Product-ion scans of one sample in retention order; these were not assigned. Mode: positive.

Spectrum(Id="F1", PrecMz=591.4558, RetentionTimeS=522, peaks={589.4502: 85, 588.4655: 14, 588.4481: 13, 588.4153: 20, 350.2400: 13, 339.2942: 14, 337.2785: 22, 335.2524: 17, 313.2615: 12, 310.2446: 16, 309.2312: 12, 308.2257: 14, 306.2156: 18, 293.2124: 100, 292.1956: 16, 291.2036: 22, 289.1830: 13, 285.2444: 14, 281.2541: 12, 279.2339: 32, 277.2175: 13, 275.2022: 15, 273.1518: 11, 265.2187: 14, 263.2331: 11, 248.2001: 12, 246.1447: 12, 221.2347: 15, 211.1244: 14, 189.1160: 15, 183.1444: 18, 169.1332: 17, 131.0843: 13, 121.1000: 11, 105.0707: 17, 100.0737: 13})

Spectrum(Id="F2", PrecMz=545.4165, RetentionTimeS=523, peaks={545.4168: 100, 542.3480: 3, 503.4012: 3, 449.3115: 3, 444.3699: 2, 406.3085: 3, 375.2348: 2, 319.2142: 5, 318.2515: 2, 313.2815: 3, 310.2093: 2, 292.1970: 4, 291.1896: 18, 291.1411: 2, 290.2166: 2, 290.1484: 2, 282.2442: 3, 280.1228: 3, 278.2015: 3, 273.1864: 4, 270.2225: 2, 263.1483: 2, 263.1229: 4, 252.2346: 2, 248.2024: 2, 247.2091: 3, 243.2033: 2, 236.1352: 2, 235.2021: 3, 225.1521: 2, 208.1608: 3, 182.0968: 3, 171.1015: 3, 148.0816: 3, 123.0476: 3, 95.0515: 3})

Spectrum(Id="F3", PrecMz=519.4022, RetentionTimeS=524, peaks={517.4340: 46, 517.3809: 100, 516.4808: 24, 479.1961: 23, 461.3428: 32, 447.2836: 23, 444.1648: 26, 394.3271: 28, 392.3415: 20, 380.3508: 21, 350.3355: 28, 346.3354: 23, 319.2181: 55, 318.8029: 26, 310.3079: 27, 308.1948: 25, 307.2048: 21, 292.1776: 40, 291.1906: 23, 290.2056: 21, 255.1729: 21, 250.1566: 26, 248.1595: 40, 243.1631: 22, 237.2075: 24, 237.1850: 27, 233.0421: 23, 225.1871: 31, 223.1657: 23, 221.0982: 22, 213.1503: 28, 195.1409: 21, 187.0905: 28, 153.0576: 27, 145.1103: 20, 126.0935: 29})

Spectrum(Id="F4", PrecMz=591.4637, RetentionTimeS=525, peaks={589.4855: 40, 589.4443: 100, 577.4836: 19, 489.4070: 19, 338.2810: 24, 337.2760: 30, 335.2118: 49, 334.2014: 16, 333.1984: 20, 321.2776: 18, 311.2208: 40, 309.2403: 35, 307.2127: 25, 306.2036: 37, 297.2423: 52, 293.2561: 27, 293.2143: 54, 292.2260: 19, 291.1889: 19, 280.2377: 22, 279.2355: 19, 277.2168: 18, 264.2539: 20, 239.2296: 15, 235.1405: 15, 211.1336: 16, 209.1660: 46, 195.0958: 16, 189.1095: 16, 177.1675: 16, 157.0860: 17, 137.0959: 16, 111.0837: 20, 109.1026: 43, 95.0853: 18, 85.0674: 15})

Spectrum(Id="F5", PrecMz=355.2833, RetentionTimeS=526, peaks={355.2784: 100, 353.2688: 14, 353.2315: 13, 353.0189: 3, 351.4070: 4, 297.2421: 6, 291.1909: 6, 284.2573: 7, 283.9350: 6, 279.2244: 7, 245.2232: 12, 227.1684: 8, 221.2282: 6, 185.0672: 8, 172.1276: 4, 83.0800: 10})

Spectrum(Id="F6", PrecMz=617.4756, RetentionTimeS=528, peaks={617.4778: 100, 615.4547: 30, 600.5128: 5, 600.4745: 9, 599.4707: 3, 430.3787: 2, 428.3727: 3, 405.3565: 2, 336.2355: 2, 336.2082: 3, 335.2170: 23, 335.1703: 3, 333.2029: 7, 325.2020: 3, 323.2929: 3, 321.2286: 3, 320.2392: 2, 319.2200: 10, 317.2019: 3, 306.1905: 3, 303.1889: 2, 298.2448: 4, 259.2293: 3, 231.0984: 2, 207.1253: 3, 207.1042: 2, 195.1026: 8, 192.1319: 3, 187.1207: 2, 184.1357: 2, 176.0913: 2, 175.0997: 4, 172.1344: 5, 164.1497: 2, 158.1151: 2, 107.0907: 2})

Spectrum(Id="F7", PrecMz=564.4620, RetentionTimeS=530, peaks={564.4647: 100, 562.5263: 7, 562.4576: 6, 562.4226: 6, 561.4992: 6, 561.4350: 19, 336.3251: 6, 335.2618: 6, 326.1345: 6, 323.2944: 7, 311.2283: 5, 310.3199: 6, 310.2196: 6, 308.2285: 17, 298.1093: 6, 293.2180: 6, 291.2107: 10, 290.2090: 25, 290.1570: 5, 285.2323: 12, 285.2013: 5, 284.2388: 5, 284.2017: 5, 270.1714: 5, 267.1820: 5, 262.2309: 5, 220.1389: 14, 211.1506: 7, 210.1497: 21, 208.1369: 10, 192.1414: 23, 192.1222: 19, 174.1320: 8, 166.1251: 5, 163.1481: 6, 162.1417: 7})

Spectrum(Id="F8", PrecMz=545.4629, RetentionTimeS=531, peaks={543.3485: 40, 543.3231: 58, 449.3652: 24, 447.3920: 50, 430.4251: 40, 429.3676: 53, 377.2717: 25, 370.3519: 25, 313.1570: 23, 309.2144: 30, 295.1213: 23, 293.2168: 65, 292.1935: 27, 291.1961: 100, 289.1980: 38, 279.1995: 32, 267.1541: 23, 265.2280: 35, 265.1752: 25, 264.1750: 33, 264.0948: 27, 263.1598: 32, 260.1821: 23, 249.1512: 33, 238.1535: 31, 219.1008: 37, 199.0803: 25, 194.1600: 24, 179.1457: 30, 179.1130: 25, 175.1147: 36, 157.0842: 31, 157.0552: 27, 137.0591: 23, 121.0695: 30, 89.0621: 24})

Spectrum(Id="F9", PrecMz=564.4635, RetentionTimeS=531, peaks={564.4684: 100, 562.4378: 15, 562.3690: 8, 562.3058: 7, 561.5042: 9, 561.4658: 11, 561.4145: 10, 545.4604: 7, 476.0168: 7, 334.2844: 7, 326.2373: 7, 326.1650: 7, 310.3140: 9, 309.2200: 10, 309.1839: 8, 308.2323: 8, 308.2123: 11, 299.3110: 8, 295.2247: 7, 291.2035: 11, 290.2076: 23, 290.1743: 10, 285.2185: 9, 284.2188: 27, 284.1890: 11, 282.2820: 8, 281.1987: 8, 269.2249: 11, 263.2343: 6, 263.2115: 7, 261.2280: 7, 210.1445: 18, 192.1369: 31, 174.1244: 8, 162.1376: 11, 125.0623: 9})

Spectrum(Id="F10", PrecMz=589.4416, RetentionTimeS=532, peaks={587.4685: 66, 587.4276: 47, 587.3267: 49, 571.4437: 39, 497.4124: 45, 433.3193: 45, 348.3234: 40, 333.2079: 100, 326.2274: 68, 321.2859: 46, 319.2845: 45, 311.2469: 39, 309.2513: 44, 309.2231: 68, 308.2188: 51, 305.1818: 53, 297.2360: 59, 292.2291: 48, 290.2143: 54, 290.1568: 44, 288.1960: 48, 282.2176: 38, 277.2082: 51, 263.2404: 43, 212.9657: 39, 210.1618: 67, 193.1259: 39, 192.1078: 39, 189.1254: 79, 187.1532: 45, 184.1470: 59, 164.1434: 51, 145.0905: 47, 139.0833: 38, 109.1011: 49, 107.0847: 45})

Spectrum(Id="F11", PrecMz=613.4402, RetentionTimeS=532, peaks={613.4387: 100, 611.4963: 5, 595.4410: 7, 353.2750: 9, 335.2030: 5, 334.2101: 8, 333.2051: 49, 333.1411: 4, 332.1908: 9, 331.1852: 21, 321.2649: 4, 319.2207: 5, 315.1965: 11, 313.1719: 19, 312.2219: 5, 311.2222: 19, 305.2552: 4, 297.2523: 4, 295.2372: 9, 294.2191: 7, 293.2083: 7, 291.1964: 6, 279.2081: 6, 276.1937: 4, 274.1785: 4, 259.2042: 4, 257.1659: 4, 211.1362: 8, 204.1805: 4, 196.0864: 4, 195.0945: 15, 173.1215: 15, 167.1043: 4, 140.1075: 9, 125.1016: 4, 123.1245: 4})

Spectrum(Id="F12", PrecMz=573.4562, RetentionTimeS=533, peaks={571.4376: 25, 571.4125: 22, 571.3730: 22, 555.5084: 15, 552.6722: 13, 535.3563: 15, 415.2802: 14, 321.2135: 15, 311.1853: 14, 309.2119: 35, 308.2259: 21, 297.2549: 13, 294.2310: 13, 293.2074: 41, 293.1723: 16, 292.2281: 13, 292.2010: 25, 291.1960: 100, 290.2111: 44, 272.2049: 33, 263.1989: 16, 261.0915: 13, 260.2257: 18, 260.1689: 15, 245.1397: 18, 221.1205: 16, 219.1502: 13, 193.1260: 26, 193.0923: 16, 190.1199: 15, 175.1097: 43, 141.1320: 12, 133.1039: 19, 111.0651: 12, 101.0608: 14, 95.0422: 17})

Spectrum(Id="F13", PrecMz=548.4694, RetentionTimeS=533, peaks={546.4510: 68, 546.4060: 100, 545.4175: 56, 533.4191: 19, 531.4495: 24, 458.3687: 16, 429.3768: 33, 388.3702: 23, 376.2426: 17, 339.2954: 16, 338.1130: 20, 337.1056: 50, 332.2810: 15, 316.2414: 20, 293.2189: 43, 292.2248: 22, 290.1490: 15, 277.1880: 17, 276.1641: 18, 274.2202: 19, 268.2303: 23, 267.1232: 22, 265.2495: 15, 265.2026: 26, 265.1073: 17, 256.1937: 15, 249.1782: 22, 245.1993: 16, 236.1921: 15, 192.1411: 14, 183.1374: 20, 176.1391: 15, 165.0818: 17, 151.0650: 15, 107.0865: 21, 105.0451: 18})

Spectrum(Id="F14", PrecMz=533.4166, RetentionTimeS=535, peaks={533.4172: 100, 531.3748: 21, 516.4099: 7, 450.7856: 8, 450.1674: 5, 441.3848: 10, 417.3248: 8, 408.3630: 5, 393.2792: 5, 381.2194: 6, 376.3467: 10, 350.3455: 6, 322.2508: 6, 309.2109: 6, 305.1921: 5, 293.1662: 7, 279.2249: 5, 278.2025: 6, 277.2109: 8, 263.2190: 5, 253.1631: 8, 250.1535: 6, 222.1844: 6, 208.1250: 6, 203.1534: 6, 196.1420: 6, 195.1449: 13, 189.1521: 6, 161.1293: 12, 149.1301: 8, 142.1265: 8, 136.1204: 6, 135.1189: 9, 121.0962: 15, 108.0716: 6, 93.0656: 8})

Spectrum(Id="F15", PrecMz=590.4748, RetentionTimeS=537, peaks={590.4746: 100, 588.4678: 7, 588.3880: 3, 587.4641: 2, 587.4078: 3, 333.1869: 4, 326.2338: 9, 311.2340: 4, 310.2381: 5, 309.2373: 5, 309.2032: 2, 308.2175: 17, 306.2087: 7, 293.2083: 8, 291.2175: 3, 290.2132: 15, 277.2122: 4, 257.1924: 2, 234.1574: 2, 227.1754: 2, 212.1355: 3, 211.1339: 45, 208.1277: 2, 193.1032: 2, 192.1357: 5, 191.1406: 3, 189.1109: 4, 171.1027: 2, 154.1205: 2, 138.1194: 3, 111.0785: 2, 109.0773: 2, 95.0868: 2})

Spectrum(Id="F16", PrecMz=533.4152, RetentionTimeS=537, peaks={533.4193: 100, 531.4287: 24, 531.3433: 18, 530.4588: 10, 530.2944: 12, 526.5308: 10, 516.4792: 10, 516.3986: 10, 376.2543: 13, 350.3195: 11, 343.2916: 9, 325.1913: 12, 318.2896: 12, 308.2139: 10, 306.2059: 11, 294.2031: 15, 292.2287: 13, 281.2885: 10, 280.2365: 13, 277.2228: 18, 277.1950: 12, 270.2031: 14, 251.2088: 12, 245.2282: 16, 235.2055: 10, 228.7928: 10, 223.2142: 11, 177.1325: 12, 175.1293: 19, 165.1239: 15, 151.1480: 15, 113.1339: 15, 111.0827: 18, 109.0987: 21, 105.0604: 14, 95.0906: 12})

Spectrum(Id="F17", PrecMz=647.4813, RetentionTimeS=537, peaks={647.4837: 97, 645.4744: 100, 645.3693: 17, 644.5070: 10, 644.4302: 11, 643.9645: 10, 631.4945: 11, 631.4492: 15, 615.4944: 12, 445.2141: 12, 423.2659: 10, 419.2327: 10, 393.2549: 10, 382.2592: 23, 367.2301: 18, 365.1313: 9, 363.2604: 9, 353.2668: 18, 353.2375: 10, 349.2261: 10, 339.2847: 20, 337.1072: 21, 335.1905: 9, 329.1721: 11, 324.3088: 10, 323.2920: 30, 319.2155: 11, 309.2137: 19, 304.2652: 9, 297.2589: 10, 293.2084: 14, 293.1303: 10, 292.1953: 9, 234.1275: 9, 190.1161: 16, 95.0797: 10})

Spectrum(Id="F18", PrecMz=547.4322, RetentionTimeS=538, peaks={547.4377: 100, 545.4431: 22, 545.3908: 10, 545.3401: 6, 511.4605: 8, 447.3766: 10, 360.3494: 6, 337.1117: 9, 323.3127: 7, 323.2623: 6, 319.2166: 14, 319.0981: 9, 292.2620: 7, 291.1966: 11, 281.2256: 6, 275.1993: 6, 268.2259: 7, 264.1917: 23, 261.1386: 7, 257.2110: 6, 254.1974: 6, 245.2022: 10, 243.1929: 7, 233.1791: 11, 231.1638: 6, 211.0772: 6, 166.1251: 10, 163.1398: 8, 149.1375: 6, 145.1019: 7, 141.0743: 7, 123.1160: 6, 121.0995: 8, 110.0199: 7, 99.0771: 8, 95.0877: 9})

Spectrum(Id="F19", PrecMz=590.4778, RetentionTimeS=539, peaks={588.5006: 43, 588.4722: 54, 588.4277: 36, 408.3449: 26, 358.3130: 26, 337.2745: 29, 335.1953: 28, 334.2024: 87, 333.1955: 100, 324.2147: 28, 323.2864: 32, 311.2319: 30, 308.2285: 80, 307.1895: 31, 306.2081: 56, 306.1814: 54, 295.2560: 38, 293.2048: 96, 293.1177: 26, 291.2133: 45, 290.2128: 62, 277.2217: 62, 233.2438: 28, 211.1299: 90, 211.0892: 27, 193.1377: 29, 189.1083: 53, 177.1363: 33, 175.1421: 29, 173.1222: 42, 150.1202: 27, 139.1165: 26, 139.1032: 28, 136.1211: 28, 111.0755: 40, 93.0736: 27})

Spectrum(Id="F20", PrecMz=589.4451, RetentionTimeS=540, peaks={587.4697: 51, 587.4243: 28, 587.2510: 32, 586.5259: 32, 475.3124: 41, 415.2307: 29, 335.1877: 35, 334.2102: 27, 333.1976: 85, 311.2130: 52, 309.2506: 47, 309.2001: 29, 308.2206: 100, 307.2244: 46, 306.2041: 30, 297.2575: 27, 295.2635: 33, 295.2315: 37, 293.2079: 52, 291.2196: 26, 290.2095: 77, 290.1592: 49, 277.2081: 64, 251.0448: 26, 249.1941: 42, 244.2132: 29, 236.1767: 27, 235.2168: 33, 234.1456: 30, 211.1251: 31, 211.0815: 31, 210.1515: 35, 209.1689: 61, 153.0818: 34, 135.1148: 29, 122.0628: 48})

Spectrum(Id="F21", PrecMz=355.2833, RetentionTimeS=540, peaks={353.3827: 79, 353.2704: 58, 338.2251: 21, 313.1400: 52, 293.2507: 83, 293.2058: 48, 211.1310: 66, 174.7880: 47, 173.1092: 87, 145.8894: 23, 133.0862: 100, 95.0677: 100})

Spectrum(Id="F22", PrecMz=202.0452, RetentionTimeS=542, peaks={202.1582: 18, 202.0510: 100, 201.9660: 25, 201.1640: 24, 200.9775: 34})

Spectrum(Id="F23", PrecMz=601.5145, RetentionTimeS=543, peaks={601.5072: 100, 599.4644: 22, 599.4108: 18, 583.4932: 17, 549.4901: 12, 547.4803: 16, 504.3952: 12, 459.4080: 8, 443.3562: 10, 432.3918: 9, 401.3345: 9, 395.3352: 10, 336.1976: 8, 322.2423: 14, 320.2304: 13, 319.2241: 22, 319.1851: 9, 317.1580: 11, 293.1964: 10, 292.1782: 8, 287.1700: 9, 281.2360: 17, 279.2344: 13, 262.2282: 8, 262.1945: 8, 244.2178: 9, 232.2045: 9, 220.2114: 8, 209.1374: 8, 199.1730: 9, 199.1486: 8, 197.1541: 9, 173.1374: 16, 171.1244: 10, 133.1020: 9, 125.1248: 11})

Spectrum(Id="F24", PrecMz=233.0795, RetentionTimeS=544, peaks={233.0782: 100, 227.0688: 7, 205.2352: 13})

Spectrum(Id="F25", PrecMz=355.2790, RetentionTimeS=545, peaks={355.2773: 100, 353.2791: 13, 353.1287: 8, 311.1593: 4, 285.1611: 9, 269.2128: 8, 264.2091: 10, 261.1485: 9, 246.1972: 6, 240.0691: 14, 222.0298: 8, 119.0887: 12})

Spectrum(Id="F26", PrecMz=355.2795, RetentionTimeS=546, peaks={355.2796: 100, 353.1738: 7, 335.2515: 9, 335.2133: 8, 300.0720: 4, 233.2428: 4, 201.0292: 4})

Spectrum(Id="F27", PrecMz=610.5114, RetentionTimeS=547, peaks={610.5134: 12, 608.4766: 10, 607.4800: 18, 594.4399: 7, 593.4184: 9, 591.4962: 9, 577.4402: 7, 348.3251: 8, 339.2990: 8, 329.1754: 7, 311.2389: 7, 308.1490: 8, 299.2618: 9, 297.2473: 15, 293.2112: 9, 280.2322: 11, 279.2359: 29, 279.2124: 12, 277.2080: 8, 276.2019: 10, 272.1562: 7, 270.2104: 21, 269.2102: 100, 252.2049: 19, 251.2008: 99, 251.1525: 9, 223.2034: 14, 220.1329: 7, 207.1369: 8, 195.0960: 12, 191.1717: 7, 191.1071: 7, 189.0988: 7, 187.0963: 10, 125.0876: 8, 107.0867: 10})

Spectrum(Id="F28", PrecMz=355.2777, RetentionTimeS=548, peaks={355.2796: 100, 293.6821: 4, 277.2273: 5, 277.1119: 11, 263.2408: 16, 248.1710: 8, 139.0679: 18, 87.0420: 12})

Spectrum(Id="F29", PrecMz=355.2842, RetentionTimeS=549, peaks={353.2320: 49, 284.3026: 40, 268.1958: 76, 243.1411: 79, 171.0895: 58, 95.0868: 100})

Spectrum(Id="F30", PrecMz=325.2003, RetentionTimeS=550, peaks={325.2032: 100, 323.2649: 10, 307.1790: 10, 299.9626: 3, 285.1373: 8, 279.8996: 6, 251.2014: 5, 239.2089: 4, 225.1302: 7, 140.0385: 3, 102.8745: 3})

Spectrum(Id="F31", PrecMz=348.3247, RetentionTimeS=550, peaks={348.3253: 100, 346.1715: 9, 332.2654: 5, 293.2252: 10, 247.7189: 4, 181.1411: 9, 169.9439: 4})

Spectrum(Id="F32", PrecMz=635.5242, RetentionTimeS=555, peaks={635.5162: 100, 633.5024: 23, 633.4417: 14, 632.4937: 21, 632.4531: 14, 616.4977: 23, 376.2612: 11, 371.1811: 12, 354.2548: 14, 353.2772: 23, 353.1655: 11, 350.2387: 15, 348.2007: 16, 339.2978: 32, 323.2736: 15, 323.2363: 14, 297.2435: 33, 296.2075: 15, 295.1942: 12, 279.2318: 24, 279.2102: 17, 277.2212: 19, 269.1101: 11, 261.2318: 16, 259.1767: 12, 247.2415: 11, 238.2084: 12, 234.1751: 15, 226.1805: 11, 191.1347: 14, 189.1147: 19, 183.1748: 11, 167.1113: 11, 110.1108: 12, 109.1017: 14, 107.0855: 13})

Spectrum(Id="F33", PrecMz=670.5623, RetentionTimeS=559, peaks={667.4808: 4, 653.5092: 5, 635.5142: 8, 634.4998: 4, 510.3855: 5, 393.2644: 9, 374.2679: 4, 373.2537: 5, 372.2755: 29, 371.2858: 70, 371.2137: 7, 365.1364: 7, 365.0920: 5, 354.2729: 18, 354.2213: 6, 353.2662: 100, 339.2728: 5, 327.2362: 4, 288.2079: 4, 280.2405: 6, 279.2312: 23, 277.2037: 5, 261.2078: 9, 251.2402: 13, 183.1406: 14, 167.8334: 5, 163.1112: 6})

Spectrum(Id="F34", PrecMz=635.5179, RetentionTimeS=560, peaks={635.5163: 100, 633.5045: 67, 633.4505: 19, 633.3931: 20, 632.4718: 52, 620.4142: 19, 616.5015: 54, 616.3524: 30, 615.4871: 92, 615.4492: 26, 363.2554: 20, 352.2571: 24, 351.2482: 54, 340.2834: 23, 340.2578: 20, 339.2869: 28, 337.2772: 41, 337.0920: 20, 325.1925: 22, 314.1771: 23, 311.2152: 25, 295.2335: 30, 279.2160: 60, 277.2114: 32, 275.2076: 36, 264.2578: 31, 254.1886: 22, 252.2234: 21, 251.2412: 19, 227.1411: 19, 223.1432: 21, 213.1106: 19, 189.1053: 54, 171.1039: 45, 154.1198: 21, 81.0599: 19})

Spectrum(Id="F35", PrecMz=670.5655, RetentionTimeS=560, peaks={667.5203: 42, 637.5541: 28, 636.5543: 35, 635.5142: 43, 632.4418: 27, 607.3742: 30, 590.4930: 30, 489.2597: 33, 451.3755: 32, 417.3076: 29, 393.2650: 67, 393.2086: 29, 391.3022: 34, 390.3186: 40, 389.3183: 29, 389.2042: 30, 372.2805: 29, 371.2781: 99, 365.1410: 33, 361.1762: 40, 353.2708: 100, 353.2429: 61, 353.1289: 37, 339.2951: 87, 325.1977: 72, 324.2911: 31, 317.1296: 30, 305.2301: 30, 297.2582: 33, 284.1832: 37, 271.1617: 27, 233.2323: 30, 215.1657: 32, 189.1129: 29, 171.0977: 28, 157.0908: 27})

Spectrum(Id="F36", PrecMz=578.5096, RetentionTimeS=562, peaks={576.4716: 51, 576.4330: 18, 576.3829: 8, 575.4650: 76, 320.2294: 7, 319.2205: 13, 298.2543: 4, 297.2553: 23, 297.2011: 9, 296.2583: 100, 296.2139: 12, 294.2317: 4, 280.2302: 5, 279.2280: 31, 265.2474: 5, 261.2208: 5, 251.2411: 7, 184.1412: 4, 183.1429: 5, 153.1279: 5, 141.1319: 5, 135.1215: 5})

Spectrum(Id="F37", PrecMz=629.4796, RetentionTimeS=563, peaks={629.4739: 100, 627.4510: 10, 623.6307: 8, 615.4791: 9, 610.5049: 9, 568.4023: 7, 540.2256: 10, 522.3843: 9, 446.3471: 9, 367.2626: 12, 363.2548: 8, 355.2618: 7, 354.2812: 10, 351.2593: 15, 350.2362: 17, 344.2414: 9, 339.3003: 9, 339.2776: 7, 337.1074: 10, 335.2193: 8, 325.2265: 11, 322.3344: 10, 317.2118: 22, 315.0876: 7, 314.2712: 8, 291.1960: 11, 277.2157: 38, 268.1944: 12, 208.1289: 7, 196.0848: 11, 185.1364: 7, 183.1444: 8, 173.1310: 12, 165.1359: 9, 156.1080: 10, 135.0831: 9})

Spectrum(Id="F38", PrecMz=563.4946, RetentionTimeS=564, peaks={563.4996: 100, 561.4594: 7, 412.2276: 3, 337.1021: 5, 326.3031: 3, 312.2421: 3, 310.2428: 9, 292.2314: 6, 281.2417: 3, 270.1128: 4, 265.2514: 7, 265.2205: 4, 263.2657: 6, 263.2334: 3, 254.1970: 6, 250.2543: 4, 245.2236: 10, 236.2401: 4, 223.2133: 4, 210.1952: 5, 207.1821: 5, 207.1481: 4, 203.1724: 4, 193.1237: 4, 184.1410: 4, 176.1572: 3, 175.1257: 4, 166.1150: 6, 153.1221: 6, 139.1119: 8, 139.0933: 4, 137.0648: 5, 111.1108: 3, 97.0657: 5, 95.0861: 9, 93.0670: 6})

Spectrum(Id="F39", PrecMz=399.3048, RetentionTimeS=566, peaks={399.3054: 100, 362.2993: 10, 323.1632: 3, 288.2795: 3, 163.0766: 6, 96.0781: 4})

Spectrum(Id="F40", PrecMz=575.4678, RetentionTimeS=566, peaks={575.4646: 100, 573.4501: 12, 572.4677: 4, 540.4761: 2, 459.3410: 2, 405.3542: 3, 365.1103: 2, 337.0954: 2, 320.2251: 6, 319.2238: 18, 318.1769: 2, 313.2708: 3, 309.2193: 3, 308.2184: 7, 297.2487: 4, 297.2252: 6, 296.2585: 7, 295.2346: 7, 290.2088: 8, 279.2326: 4, 277.2188: 2, 277.1869: 2, 263.2368: 7, 259.2042: 2, 245.1922: 2, 241.2039: 2, 233.2290: 3, 195.1357: 4, 189.1256: 2, 189.1154: 2, 157.1574: 2, 151.1125: 2, 121.1068: 5, 121.0889: 2, 109.0885: 4, 91.0420: 2})

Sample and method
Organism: Homo sapiens
Mass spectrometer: maXis
Study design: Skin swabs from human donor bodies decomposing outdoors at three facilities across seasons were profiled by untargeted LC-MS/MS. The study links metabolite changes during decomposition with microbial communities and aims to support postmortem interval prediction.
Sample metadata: method: reverse phase C18, positive ESI, maXis II; treatment: decomposition of donor body outdoors; material: skin swab; clinical group: deceased; extract: 80% methanol
Dataset: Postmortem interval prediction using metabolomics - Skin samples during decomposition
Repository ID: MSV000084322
